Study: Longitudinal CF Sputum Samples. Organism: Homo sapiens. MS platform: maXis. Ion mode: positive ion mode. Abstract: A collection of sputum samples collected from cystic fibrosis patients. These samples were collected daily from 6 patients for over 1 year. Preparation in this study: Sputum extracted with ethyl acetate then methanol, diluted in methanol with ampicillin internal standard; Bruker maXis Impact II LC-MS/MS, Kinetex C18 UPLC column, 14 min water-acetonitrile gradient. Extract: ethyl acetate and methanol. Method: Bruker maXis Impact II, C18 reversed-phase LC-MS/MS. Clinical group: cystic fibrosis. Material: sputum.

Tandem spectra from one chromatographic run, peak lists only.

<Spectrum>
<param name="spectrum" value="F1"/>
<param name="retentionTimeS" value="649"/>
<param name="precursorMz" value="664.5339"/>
<mzs>123.044 227.200 228.203 229.207 237.235 255.233 602.600 626.953</mzs>
<intensities>7 100 14 10 6 10 5 6</intensities>
</Spectrum>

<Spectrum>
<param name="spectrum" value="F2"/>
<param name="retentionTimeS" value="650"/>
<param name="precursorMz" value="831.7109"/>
<mzs>119.083 146.979 184.073 184.124 185.075 186.085 203.178 229.979 360.267 385.256 386.277 444.330 484.276 546.391 650.511 652.528 671.647 772.498 774.581 800.448 827.679 828.665 829.672</mzs>
<intensities>3 13 100 4 15 4 3 5 3 4 4 5 3 4 4 3 3 4 6 3 8 6 12</intensities>
</Spectrum>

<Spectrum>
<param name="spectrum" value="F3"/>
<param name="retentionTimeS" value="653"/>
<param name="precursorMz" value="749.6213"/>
<mzs>133.102 146.985 164.006 171.118 184.073 185.074 186.074 203.180 307.302 330.276 361.272 362.274 364.263 387.287 390.278 392.294 466.329 605.549 606.558 607.566 611.537 746.511 746.590 747.508 749.610</mzs>
<intensities>3 2 3 2 100 12 3 6 4 3 39 7 2 12 3 8 2 10 5 3 7 3 2 2 3</intensities>
</Spectrum>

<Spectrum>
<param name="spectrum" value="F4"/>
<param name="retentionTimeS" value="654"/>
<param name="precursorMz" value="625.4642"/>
<mzs>91.053 228.201 229.199 281.280 324.294 601.979 625.468</mzs>
<intensities>9 5 5 6 6 4 100</intensities>
</Spectrum>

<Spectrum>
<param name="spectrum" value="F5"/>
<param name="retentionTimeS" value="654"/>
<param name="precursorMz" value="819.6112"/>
<mzs>117.089 146.991 184.073 275.276 504.351 613.582 616.555 637.541 640.582 696.480 758.508 760.575 760.609 763.551 771.589 775.509 782.558 816.574 816.653 817.699</mzs>
<intensities>8 3 100 4 4 4 3 3 6 4 4 4 4 6 5 4 4 3 4 3</intensities>
</Spectrum>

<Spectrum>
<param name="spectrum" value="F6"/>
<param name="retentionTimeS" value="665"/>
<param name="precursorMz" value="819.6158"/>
<mzs>125.128 131.087 146.978 153.090 184.073 185.075 261.249 269.993 385.275 613.586 648.487 756.539 757.531 758.512 760.737 761.549 762.544 763.562 774.500 784.650 815.641 816.589 817.647</mzs>
<intensities>8 9 5 4 100 5 4 5 6 4 4 4 3 3 4 12 4 5 5 5 4 6 3</intensities>
</Spectrum>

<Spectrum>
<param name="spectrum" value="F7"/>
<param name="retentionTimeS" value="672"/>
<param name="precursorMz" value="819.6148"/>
<mzs>146.981 164.996 184.072 185.074 206.059 315.306 483.245 539.367 600.490 633.508 635.490 648.398 711.643 757.508 757.564 758.569 759.525 760.539 761.535 763.560 778.556 816.590 817.593</mzs>
<intensities>15 5 100 7 4 5 7 4 6 5 4 6 4 9 4 6 12 7 9 11 4 4 11</intensities>
</Spectrum>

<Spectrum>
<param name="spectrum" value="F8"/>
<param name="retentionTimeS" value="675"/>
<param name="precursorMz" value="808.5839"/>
<mzs>104.108 137.130 146.981 184.073 191.146 208.002 287.264 337.281 361.276 391.304 472.364 474.387 486.298 504.342 601.521 602.520 602.568 603.539 623.488 624.500 625.519 626.525 627.530 628.535 723.508 747.483 748.529 749.508 750.510 751.529 752.545 804.594 805.577 806.570 806.666 808.588</mzs>
<intensities>4 5 60 100 4 4 4 10 5 5 5 4 4 4 10 5 6 14 13 15 36 16 17 4 4 12 4 47 13 11 4 4 5 49 5 59</intensities>
</Spectrum>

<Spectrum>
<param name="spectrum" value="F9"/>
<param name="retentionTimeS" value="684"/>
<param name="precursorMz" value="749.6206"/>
<mzs>93.070 119.085 120.964 121.099 129.052 131.087 133.099 146.979 164.009 184.072 185.073 187.144 203.180 307.298 361.271 362.276 364.275 387.286 392.294 463.213 605.553 606.555 607.559 611.528 703.450 704.467 705.481 707.490 708.479 709.375 710.383 745.588 746.493 746.583 747.508 749.612</mzs>
<intensities>4 6 3 3 4 3 7 4 12 100 4 4 3 6 53 11 4 10 8 3 14 12 4 10 4 5 3 5 4 5 5 3 6 3 5 6</intensities>
</Spectrum>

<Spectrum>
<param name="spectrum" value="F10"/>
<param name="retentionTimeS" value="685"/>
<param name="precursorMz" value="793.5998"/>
<mzs>125.006 131.091 144.013 147.984 184.074 185.075 187.080 221.112 267.274 588.534 591.565 600.504 606.561 608.561 609.520 610.550 611.727 638.590 651.525 652.555 653.570 655.583 721.471 732.506 733.506 734.525 734.583 735.541 736.531 737.550 738.562 782.563 789.632 790.579 791.590 793.605</mzs>
<intensities>5 2 2 3 100 12 3 3 3 4 3 2 4 3 3 2 2 2 5 2 2 6 3 3 12 5 3 3 3 8 2 3 3 3 5 6</intensities>
</Spectrum>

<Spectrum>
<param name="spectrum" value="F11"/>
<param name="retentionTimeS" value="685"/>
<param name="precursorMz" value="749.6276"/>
<mzs>95.085 109.099 119.088 124.998 129.054 135.116 164.008 171.116 184.074 185.077 186.082 203.179 204.185 269.232 307.299 361.276 362.276 387.292 390.281 392.292 589.551 605.494 605.549 606.504 606.555 607.497 611.534 703.452 704.476 707.496 709.380 710.389 710.513 746.506 746.558 747.512</mzs>
<intensities>3 3 3 4 4 3 13 3 100 11 3 3 4 5 4 50 12 9 5 9 5 5 15 4 5 5 5 7 6 4 6 3 3 3 4 4</intensities>
</Spectrum>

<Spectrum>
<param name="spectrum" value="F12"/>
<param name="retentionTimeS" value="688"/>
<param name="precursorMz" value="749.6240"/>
<mzs>93.070 109.099 120.970 145.997 146.980 163.147 164.009 184.072 185.084 186.074 269.222 307.302 361.271 362.282 363.284 364.259 364.299 387.283 390.278 392.294 414.273 605.488 605.550 606.549 607.558 610.524 611.517 703.468 704.467 709.377 710.385 711.390 746.513 746.597 747.487 747.519</mzs>
<intensities>5 4 3 5 3 3 14 100 7 3 3 4 46 6 4 4 3 9 4 8 4 7 21 11 3 4 3 7 10 13 4 4 10 4 3 3</intensities>
</Spectrum>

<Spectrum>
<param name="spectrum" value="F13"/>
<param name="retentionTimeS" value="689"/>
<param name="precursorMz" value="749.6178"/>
<mzs>105.071 120.962 121.101 124.998 135.117 163.145 164.008 184.072 185.077 201.163 203.176 269.224 294.313 307.297 361.271 362.273 363.291 387.285 390.284 392.292 587.550 605.490 605.547 606.554 609.520 611.523 703.458 704.471 705.499 707.501 709.378 709.500 710.403 711.367 746.513 746.579</mzs>
<intensities>5 5 4 5 6 6 14 100 6 4 10 5 8 5 55 10 4 5 4 14 4 6 10 15 5 5 8 6 4 9 17 5 5 4 11 4</intensities>
</Spectrum>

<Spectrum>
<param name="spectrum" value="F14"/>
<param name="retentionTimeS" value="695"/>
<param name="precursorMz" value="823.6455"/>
<mzs>127.070 146.980 184.073 184.107 186.075 395.353 489.255 562.420 617.575 618.606 637.514 662.554 664.682 695.460 738.467 750.581 754.543 756.551 757.560 760.544 761.540 763.571 796.627 820.626 821.629 823.636</mzs>
<intensities>4 10 100 5 5 3 4 4 4 4 4 5 6 4 4 3 8 9 7 4 8 7 4 6 4 4</intensities>
</Spectrum>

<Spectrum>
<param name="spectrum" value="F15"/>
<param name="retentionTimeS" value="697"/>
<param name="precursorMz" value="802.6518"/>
<mzs>120.965 124.994 146.980 164.009 173.099 184.070 185.074 335.326 343.327 387.279 414.259 427.261 430.280 441.218 444.305 552.237 574.469 606.542 623.497 624.503 625.493 635.529 661.578 739.490 747.478 756.575 757.506 759.507 760.466 761.533 763.539 798.525 800.528 800.626 800.699 802.655</mzs>
<intensities>3 4 19 6 4 100 8 3 3 6 3 3 5 5 3 4 3 3 12 6 3 3 3 5 8 4 8 7 4 7 3 4 7 12 3 6</intensities>
</Spectrum>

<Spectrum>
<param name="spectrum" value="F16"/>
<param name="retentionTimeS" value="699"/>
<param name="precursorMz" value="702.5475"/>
<mzs>98.983 124.995 139.110 184.072 185.074 253.278 256.225 282.242 293.203 307.264 309.302 321.236 338.284 339.290 340.288 340.318 364.258 365.265 397.264 409.333 521.461 561.520 564.546 588.539</mzs>
<intensities>4 4 4 100 6 3 2 2 3 4 3 3 3 7 3 3 10 2 2 4 3 4 4 2</intensities>
</Spectrum>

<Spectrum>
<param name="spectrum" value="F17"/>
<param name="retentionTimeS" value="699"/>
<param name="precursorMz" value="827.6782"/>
<mzs>146.980 184.074 185.073 263.131 355.069 536.404 600.507 688.597 723.441 756.554 756.613 757.560 767.591 771.529 774.632 789.575 823.997 824.577 824.653 825.636 827.675</mzs>
<intensities>18 100 11 6 4 4 5 4 5 7 4 7 4 6 4 4 4 5 7 6 7</intensities>
</Spectrum>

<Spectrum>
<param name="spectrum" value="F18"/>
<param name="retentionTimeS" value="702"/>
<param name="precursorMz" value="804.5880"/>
<mzs>125.001 146.982 164.007 165.001 177.167 184.073 184.139 185.077 345.252 386.280 414.186 421.259 448.347 465.244 484.284 491.274 552.494 603.540 623.500 624.499 625.514 682.864 723.478 735.468 747.495 748.492 749.512 750.477 759.529 760.528 769.622 800.627 801.657 802.565 802.610 802.652</mzs>
<intensities>10 33 7 6 6 100 5 11 4 4 5 4 5 4 5 6 5 5 19 11 14 5 5 5 37 23 15 5 13 19 4 6 16 10 6 4</intensities>
</Spectrum>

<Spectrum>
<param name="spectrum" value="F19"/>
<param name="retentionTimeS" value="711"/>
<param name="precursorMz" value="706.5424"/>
<mzs>99.078 123.117 124.997 165.168 184.073 185.081 265.245 299.058 321.232 323.246 341.284 342.313 383.324 409.330 425.316 445.270 449.376 531.450 563.536 565.554 586.437 587.451 703.543 704.563</mzs>
<intensities>3 2 5 2 100 6 3 3 6 2 2 2 2 4 4 2 3 3 7 3 2 3 11 16</intensities>
</Spectrum>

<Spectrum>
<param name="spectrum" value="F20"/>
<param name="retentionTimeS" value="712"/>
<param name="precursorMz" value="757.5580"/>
<mzs>184.072 185.078 339.286 362.275 363.284 393.298 573.484 613.548 615.565 697.480 754.546 757.556</mzs>
<intensities>100 4 3 4 3 2 2 2 2 4 4 6</intensities>
</Spectrum>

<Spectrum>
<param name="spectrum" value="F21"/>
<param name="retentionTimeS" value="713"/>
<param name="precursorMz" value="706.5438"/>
<mzs>86.103 124.996 184.073 184.113 185.073 186.081 223.104 227.199 283.256 465.394 563.540 577.548 703.542 703.601 704.548 704.622</mzs>
<intensities>3 2 100 2 4 4 3 2 2 2 3 2 7 3 8 3</intensities>
</Spectrum>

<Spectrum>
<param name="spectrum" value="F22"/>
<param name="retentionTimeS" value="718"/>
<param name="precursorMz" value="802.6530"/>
<mzs>123.117 131.068 146.980 164.009 179.181 184.071 184.123 185.073 186.075 258.232 273.261 277.149 338.272 361.267 387.280 446.341 464.239 491.245 491.806 538.417 541.374 594.591 601.510 602.536 621.486 623.485 623.550 747.479 757.501 759.542 760.521 761.536 798.506 800.536 800.641 800.675</mzs>
<intensities>3 3 15 7 4 100 4 4 3 3 6 3 3 17 3 3 4 5 3 3 3 3 7 3 3 8 3 12 5 3 4 6 3 8 3 4</intensities>
</Spectrum>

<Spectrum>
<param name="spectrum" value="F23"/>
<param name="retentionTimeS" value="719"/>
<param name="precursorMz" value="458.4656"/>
<mzs>91.052 198.215 212.234 213.236 290.920 366.404 367.416 368.411 458.466</mzs>
<intensities>4 9 93 3 4 100 18 4 50</intensities>
</Spectrum>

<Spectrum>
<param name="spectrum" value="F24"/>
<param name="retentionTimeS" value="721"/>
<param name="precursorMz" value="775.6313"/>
<mzs>104.105 120.962 135.113 164.008 184.070 185.072 186.080 307.292 333.273 361.268 385.262 387.282 389.305 414.264 415.212 463.219 597.467 631.492 633.511 634.514 635.521 636.537 637.547 712.524 721.462 730.477 731.492 732.497 733.497 734.502 772.507 772.566 773.522 775.638</mzs>
<intensities>3 4 2 8 100 10 3 4 2 4 2 3 2 4 2 5 2 4 3 3 4 3 3 2 4 3 14 7 7 2 6 2 7 5</intensities>
</Spectrum>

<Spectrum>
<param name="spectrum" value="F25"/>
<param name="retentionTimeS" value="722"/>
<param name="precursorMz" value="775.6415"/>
<mzs>111.120 120.966 146.993 164.009 167.062 184.073 185.074 186.076 307.294 361.265 362.280 387.287 463.223 597.483 611.535 633.517 634.527 637.556 651.519 721.481 729.476 731.496 732.505 733.502 735.508 738.974 771.616 772.512 773.520</mzs>
<intensities>2 3 3 8 2 100 6 3 3 4 3 5 4 2 3 5 2 2 3 2 5 15 8 4 3 2 3 5 3</intensities>
</Spectrum>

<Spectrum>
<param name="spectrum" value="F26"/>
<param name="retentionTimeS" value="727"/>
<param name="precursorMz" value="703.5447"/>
<mzs>86.097 105.069 155.007 184.072 184.135 185.074 279.281 293.217 305.244 321.240 335.211 337.268 339.286 340.302 364.248 383.310 383.391 392.303 409.330 412.362 421.293 439.382 447.313 561.515 589.502 641.552 645.373 703.541</mzs>
<intensities>7 6 4 100 6 7 4 4 5 4 4 10 30 6 5 10 5 4 4 4 5 4 5 4 4 5 9 30</intensities>
</Spectrum>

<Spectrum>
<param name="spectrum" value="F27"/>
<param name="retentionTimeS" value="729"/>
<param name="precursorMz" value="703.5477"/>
<mzs>125.130 146.092 165.161 179.182 184.072 185.077 239.232 265.251 267.263 279.264 294.210 295.234 311.251 322.239 327.221 335.214 337.273 339.279 340.291 364.259 383.305 409.331 427.339 433.325 465.373 496.326 549.484 563.543 564.526 576.981 577.520 643.537 682.534 699.591 703.550</mzs>
<intensities>3 5 2 3 100 6 3 2 3 3 3 3 2 3 2 6 3 7 5 5 4 3 3 3 4 3 3 5 2 3 2 3 2 4 23</intensities>
</Spectrum>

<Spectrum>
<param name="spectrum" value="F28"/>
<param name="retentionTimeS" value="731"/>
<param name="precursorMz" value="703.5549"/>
<mzs>111.115 121.101 123.117 138.140 184.073 184.114 185.078 196.069 309.295 311.251 313.265 333.192 339.288 340.290 341.301 364.247 365.261 383.310 397.300 409.338 411.345 412.337 440.381 475.345 561.539 563.562 564.531 579.515 616.510 645.490 700.473 701.494 701.543</mzs>
<intensities>4 3 3 5 100 3 3 3 4 2 4 3 19 4 4 2 4 3 3 3 5 5 3 3 4 4 3 3 3 3 6 3 5</intensities>
</Spectrum>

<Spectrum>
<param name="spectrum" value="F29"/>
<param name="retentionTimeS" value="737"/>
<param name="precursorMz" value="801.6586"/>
<mzs>95.050 95.082 120.966 129.073 162.954 164.006 164.991 167.982 184.073 185.075 186.067 214.164 229.099 309.305 385.271 393.225 412.280 506.284 511.407 637.546 662.552 664.569 743.481 747.489 756.504 757.476 757.526 759.549 761.537 782.567 782.605 797.533 798.534 799.559 799.629 799.700</mzs>
<intensities>6 7 7 8 6 8 7 8 100 19 9 5 7 5 5 5 5 6 7 5 12 8 8 8 5 6 6 5 6 6 5 12 8 12 6 6</intensities>
</Spectrum>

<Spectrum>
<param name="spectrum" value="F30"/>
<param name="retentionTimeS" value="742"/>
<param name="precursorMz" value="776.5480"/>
<mzs>120.964 128.061 146.981 164.007 184.072 185.072 186.072 204.184 220.150 362.273 385.272 387.291 389.298 417.298 457.212 463.216 483.227 491.261 575.503 597.486 611.534 612.539 633.528 634.527 635.534 721.473 731.489 732.493 733.511 735.504 773.538 773.628 774.539 774.640 774.976 776.545</mzs>
<intensities>12 4 9 17 100 12 4 4 4 5 8 7 4 3 4 8 4 4 8 21 6 5 5 10 7 20 19 19 11 4 8 3 36 6 4 8</intensities>
</Spectrum>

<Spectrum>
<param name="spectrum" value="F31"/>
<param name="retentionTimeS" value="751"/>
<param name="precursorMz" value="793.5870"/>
<mzs>86.093 113.130 146.982 151.145 164.013 181.979 184.072 184.171 186.076 209.139 330.270 341.303 404.114 457.235 459.242 575.557 589.572 591.500 591.574 599.504 605.548 620.611 626.517 650.509 652.561 653.639 731.489 731.578 733.514 734.523 735.564 737.536 737.613 757.586 782.546 790.535</mzs>
<intensities>5 7 18 8 5 7 100 8 6 5 7 8 6 5 6 6 6 5 6 6 15 5 6 7 6 7 8 8 27 12 6 14 8 6 5 16</intensities>
</Spectrum>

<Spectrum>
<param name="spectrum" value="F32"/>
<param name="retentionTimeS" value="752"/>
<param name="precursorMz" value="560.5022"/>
<mzs>101.072 238.258 255.228 268.095 280.261 483.342 557.435 560.506</mzs>
<intensities>3 2 3 3 3 2 3 100</intensities>
</Spectrum>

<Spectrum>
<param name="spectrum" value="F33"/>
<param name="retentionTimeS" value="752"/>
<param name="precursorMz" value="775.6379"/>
<mzs>107.081 120.965 121.101 124.999 135.118 145.994 164.008 184.073 185.076 195.002 203.181 307.298 361.280 389.309 392.305 414.300 426.283 463.227 593.452 597.485 612.559 613.554 631.588 633.520 634.526 636.558 651.524 709.609 721.484 729.493 731.498 732.507 733.527 734.518 735.519 772.522</mzs>
<intensities>3 9 5 3 4 3 14 100 11 4 3 3 5 4 3 3 3 3 3 5 5 5 3 11 5 5 3 3 6 6 20 11 6 4 3 13</intensities>
</Spectrum>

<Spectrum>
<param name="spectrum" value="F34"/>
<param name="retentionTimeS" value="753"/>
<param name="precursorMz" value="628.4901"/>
<mzs>264.276 265.187 266.283 285.284 314.237 327.256 328.256 349.230 560.499 561.497 562.513</mzs>
<intensities>6 6 4 4 4 7 4 5 100 20 15</intensities>
</Spectrum>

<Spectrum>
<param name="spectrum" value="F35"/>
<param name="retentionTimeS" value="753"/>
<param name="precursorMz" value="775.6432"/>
<mzs>95.086 120.967 121.099 135.114 146.980 164.008 165.008 184.073 185.074 195.010 361.283 385.275 387.294 414.288 416.284 445.293 463.229 507.243 594.476 597.484 607.505 630.550 631.507 633.526 634.518 721.474 729.476 730.502 731.502 732.487 733.507 734.509 760.548 772.521 773.522 773.622</mzs>
<intensities>3 6 3 2 6 22 3 100 9 5 9 5 8 4 3 3 5 3 3 8 3 3 2 10 4 8 9 3 25 3 11 4 5 10 7 3</intensities>
</Spectrum>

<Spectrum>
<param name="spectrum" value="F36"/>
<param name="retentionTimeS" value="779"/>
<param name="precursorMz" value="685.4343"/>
<mzs>118.086 187.145 280.275 307.255 309.277 311.144 365.153 386.143 552.336 553.331 665.469 683.631 685.438</mzs>
<intensities>5 3 4 5 7 3 5 4 3 3 3 4 100</intensities>
</Spectrum>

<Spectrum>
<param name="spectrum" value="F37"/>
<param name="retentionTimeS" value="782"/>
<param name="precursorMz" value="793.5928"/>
<mzs>97.066 127.077 132.101 146.980 184.075 195.002 198.977 205.187 206.057 314.343 354.235 458.227 459.249 459.387 462.264 504.349 533.489 551.329 589.580 605.545 606.573 657.521 663.454 665.456 733.512 734.520 735.516 737.554 738.536 749.519 751.539 756.560 777.596 790.543 791.563 793.584</mzs>
<intensities>8 6 9 18 100 13 6 8 7 6 7 7 12 7 8 7 6 12 7 8 12 7 19 6 12 24 9 19 7 10 9 15 8 12 13 22</intensities>
</Spectrum>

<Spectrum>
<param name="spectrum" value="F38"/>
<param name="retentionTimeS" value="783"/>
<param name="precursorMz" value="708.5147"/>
<mzs>137.063 169.094 184.073 184.106 185.080 307.107 385.143 393.214 439.202 495.266 495.330 496.276 504.368 518.446 551.277 551.328 552.335 552.708 553.348 554.353 565.557 586.540 607.394 607.515 608.396 609.393 663.454 664.289 664.460 665.469 705.544 708.519</mzs>
<intensities>3 3 71 5 2 2 2 3 9 48 2 17 2 2 4 90 31 2 7 3 2 2 95 4 42 9 100 2 41 15 4 9</intensities>
</Spectrum>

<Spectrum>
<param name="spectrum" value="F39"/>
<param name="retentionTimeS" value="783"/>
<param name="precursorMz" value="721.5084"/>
<mzs>95.082 164.009 184.076 185.086 201.159 279.265 290.094 307.289 309.294 359.270 361.272 364.273 405.301 420.290 438.338 495.266 496.268 542.491 551.330 552.346 561.532 607.401 608.399 614.551 625.501 663.471 681.478 685.437 717.817 718.577 719.587</mzs>
<intensities>7 14 100 7 6 8 6 6 8 8 21 10 8 7 6 11 6 5 9 6 12 20 8 5 6 11 6 17 6 7 6</intensities>
</Spectrum>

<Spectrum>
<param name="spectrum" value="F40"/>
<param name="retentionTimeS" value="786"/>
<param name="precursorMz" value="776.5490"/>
<mzs>120.966 146.982 147.111 164.008 182.017 184.072 185.075 201.161 203.181 307.301 361.274 385.272 386.279 387.291 389.298 414.276 416.280 463.218 488.312 551.321 575.511 597.481 633.517 634.515 635.534 639.575 721.475 731.498 732.500 733.500 733.565 772.529 773.507 774.543 774.621 776.557</mzs>
<intensities>4 4 4 25 4 100 11 3 3 5 12 8 3 9 5 4 6 6 4 4 6 10 5 8 6 5 4 24 12 19 4 4 3 27 6 10</intensities>
</Spectrum>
